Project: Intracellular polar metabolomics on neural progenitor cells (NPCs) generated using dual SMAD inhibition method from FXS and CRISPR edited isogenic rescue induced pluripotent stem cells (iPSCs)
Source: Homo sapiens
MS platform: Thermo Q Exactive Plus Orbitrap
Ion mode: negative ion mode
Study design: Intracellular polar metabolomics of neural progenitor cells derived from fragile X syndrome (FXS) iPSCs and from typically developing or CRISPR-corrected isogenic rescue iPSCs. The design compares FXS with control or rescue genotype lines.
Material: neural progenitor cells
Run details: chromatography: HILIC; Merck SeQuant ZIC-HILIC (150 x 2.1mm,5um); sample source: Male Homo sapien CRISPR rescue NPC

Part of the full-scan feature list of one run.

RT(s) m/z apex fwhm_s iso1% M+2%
299 75.007 9.7e5 6 - -
301 125.023 1.8e6 17 - -
302 172.957 7.6e6 29 - -
303 160.061 4.0e6 16 - -
305 94.979 1.5e7 7 - -
305 154.946 3.1e6 29 - -
308 161.045 4.4e6 41 - -
308 90.026 3.7e6 10 - -
308 75.007 9.6e5 9 - -
308 199.037 8.8e5 16 - -
309 187.041 2.1e6 11 7 -
311 89.023 1.1e8 14 - -
311 76.969 4.2e6 68 - -
311 125.023 1.8e6 9 - -
312 146.045 1.2e6 13 8 -
313 90.026 3.3e6 4 - -
315 106.040 1.1e7 10 - -
316 89.023 9.4e7 7 3 -
318 146.965 1.1e6 9 - -
319 130.086 8.5e6 16 7 -
321 107.035 6.1e6 16 - -
321 131.034 1.3e6 16 6 -
321 92.024 1.0e6 19 - -
322 89.023 3.8e7 6 - -
322 161.045 4.5e6 7 - -
323 411.057 1.4e6 9 16 11
326 196.072 2.5e6 11 9 -
326 83.024 1.7e6 11 - -
326 217.083 1.4e6 11 10 -
329 125.023 2.3e6 28 - -
331 434.171 1.6e6 13 19 -
331 79.954 1.1e6 7 - -
332 131.034 1.4e6 6 - -
332 95.979 8.8e5 20 - -
332 455.182 2.1e6 14 15 -
333 79.955 1.9e6 10 - -
335 475.190 3.6e7 13 19 9
335 106.040 1.3e7 20 6 -
335 107.035 6.8e6 10 - -
335 161.045 4.5e6 17 - -
335 145.051 3.4e6 7 - -
335 109.039 3.3e6 7 - -
335 122.975 2.5e6 10 - -
335 238.089 2.3e6 17 - -
335 148.051 1.4e6 7 - -
335 118.040 1.3e6 7 - -
335 134.035 1.3e6 7 - -
335 133.051 1.1e6 6 - -
335 75.007 1.1e6 35 - -
335 92.024 1.0e6 10 - -
335 186.078 1.0e6 7 - -
335 123.055 9.4e5 40 - -
335 121.039 8.8e5 7 - -
335 237.091 4.1e8 17 9 5
335 497.173 1.7e6 35 20 -
335 235.076 1.2e6 7 - -
336 128.034 2.5e7 13 7 -
336 107.035 6.9e6 6 - -
336 132.056 3.4e6 11 - -
336 91.029 1.8e6 33 - -
336 121.051 1.6e6 14 - -
336 131.034 1.5e6 30 - -
336 82.028 1.3e6 7 - -
336 122.035 1.2e6 7 - -
336 136.050 1.2e6 7 - -
336 90.008 9.3e5 7 - -
338 237.104 2.7e6 17 8 -
338 237.101 1.8e6 17 12 -
339 94.979 1.9e7 20 - -
339 95.979 9.5e5 10 - -
340 79.955 1.5e6 11 - -
341 259.073 1.2e6 23 - -
342 134.046 1.0e7 53 - -
346 106.040 9.7e6 6 - -
346 91.029 1.3e6 4 - -
346 411.108 9.0e5 12 - -
348 129.018 1.2e6 14 - -
348 148.043 8.8e5 14 - -
348 429.118 5.1e6 10 16 4
349 89.023 6.5e6 43 - -
352 107.035 6.1e6 10 - -
352 76.969 5.6e6 13 - -
352 411.057 3.0e6 11 17 10
352 91.029 1.4e6 7 - -
352 82.028 1.1e6 31 - -
353 94.979 1.9e7 4 - -
353 144.029 9.5e5 14 - -
353 489.034 1.1e6 10 25 15
355 125.023 1.9e6 10 - -
355 122.975 1.8e6 17 - -
355 95.979 1.0e6 13 - -
356 161.045 4.8e6 17 - -
356 338.073 1.6e6 14 12 3
356 98.023 1.0e6 11 - -
357 146.045 2.4e7 16 6 -
357 116.034 2.2e6 16 - -
357 74.023 1.2e6 17 - -
360 76.969 5.6e6 11 - -
360 154.946 2.2e6 10 - -
362 94.979 1.9e7 10 - -
362 161.045 4.9e6 19 - -
362 189.040 1.4e6 16 8 -
363 107.035 7.2e6 7 4 -
363 132.056 2.8e6 24 8 -
363 145.051 2.4e6 10 - -
363 109.039 2.4e6 31 - -
363 83.024 1.8e6 10 - -
363 118.040 1.4e6 23 - -
363 91.029 1.4e6 9 - -
363 157.051 1.2e6 19 - -
363 121.051 1.2e6 24 5 -
363 92.024 1.0e6 31 - -
363 120.056 1.0e6 26 - -
363 130.040 1.0e6 23 - -
363 134.035 1.0e6 24 - -
363 171.067 9.4e5 26 - -
363 133.051 9.3e5 14 - -
363 148.051 9.1e5 26 - -
363 121.040 8.8e5 112 6 -
365 122.035 9.2e5 26 - -
368 125.023 2.1e6 6 - -
369 134.046 1.1e7 13 - -
369 154.946 3.4e6 6 - -
370 108.995 9.5e5 9 - -
373 154.946 3.7e6 6 - -
376 94.979 2.0e7 16 - -
376 125.023 1.9e6 9 - -
379 106.040 5.9e6 9 - -
379 116.070 1.4e6 4 - -
380 129.018 5.9e6 27 6 1
380 191.019 4.2e6 19 7 -
380 154.946 3.5e6 9 - -
382 161.045 4.8e6 9 - -
382 125.023 2.2e6 9 - -
382 85.028 1.1e6 73 - -
385 107.035 4.0e6 10 - -
388 116.071 7.5e6 14 6 -
388 95.979 1.1e6 39 - -
390 76.969 5.7e6 16 - -
393 94.979 1.8e7 6 - -
393 154.946 3.9e6 10 - -
393 109.040 1.5e6 11 - -
396 94.979 2.0e7 6 - -
396 111.008 9.1e5 82 - -
398 161.045 4.7e6 14 - -
403 114.055 1.5e7 13 - -
405 134.046 1.1e7 6 - -
405 76.969 6.2e6 7 - -
405 83.024 1.1e6 6 - -
406 107.035 4.7e6 7 - -
406 95.979 1.2e6 10 - -
406 192.087 1.2e6 33 8 -
406 118.040 9.2e5 7 - -
406 354.032 9.0e5 13 13 6
408 180.066 6.2e6 14 9 -
408 154.946 3.7e6 6 - -
409 76.969 6.1e6 14 - -
409 129.018 2.8e6 20 - -
413 170.996 3.1e6 16 3 5
415 91.029 8.9e5 10 - -
416 83.024 1.3e6 9 - -
418 134.046 1.1e7 36 - -
418 172.957 1.0e7 73 - -
418 154.946 4.1e6 21 - -
419 173.957 1.1e6 72 - -
421 95.979 1.2e6 26 - -
422 94.979 2.2e7 13 - -
425 117.018 8.9e5 111 - -
428 133.013 2.1e6 97 - -
428 75.007 1.2e6 64 - -
429 287.052 2.5e6 13 11 2
429 111.019 2.3e6 17 5 -
429 113.023 1.4e6 116 - -
431 135.029 3.0e7 14 5 1
431 125.023 2.2e6 76 - -
435 111.007 1.3e6 6 - -
436 215.032 5.2e6 14 6 35
439 94.979 1.8e7 4 - -
439 111.007 1.8e6 4 - -
441 113.023 1.1e6 26 - -
441 85.028 1.0e6 10 - -
442 226.996 2.3e7 14 7 33
442 99.007 3.4e6 14 - -
442 78.917 1.5e6 13 - -
442 197.807 1.5e6 11 - -
442 195.810 1.1e6 13 - -
442 245.043 3.7e6 10 7 1
443 135.029 1.6e7 9 - -
443 129.018 2.6e6 19 - -
443 80.915 1.7e6 13 - -
443 132.867 1.3e6 19 - -
443 378.098 1.1e6 7 18 4
445 106.040 1.1e7 16 7 -
445 107.035 4.5e6 17 - -
445 165.039 3.4e6 16 7 -
445 132.056 2.4e6 17 9 -
445 145.051 2.2e6 16 - -
445 109.039 2.0e6 17 - -
445 83.024 1.8e6 17 - -
445 133.051 1.2e6 4 - -
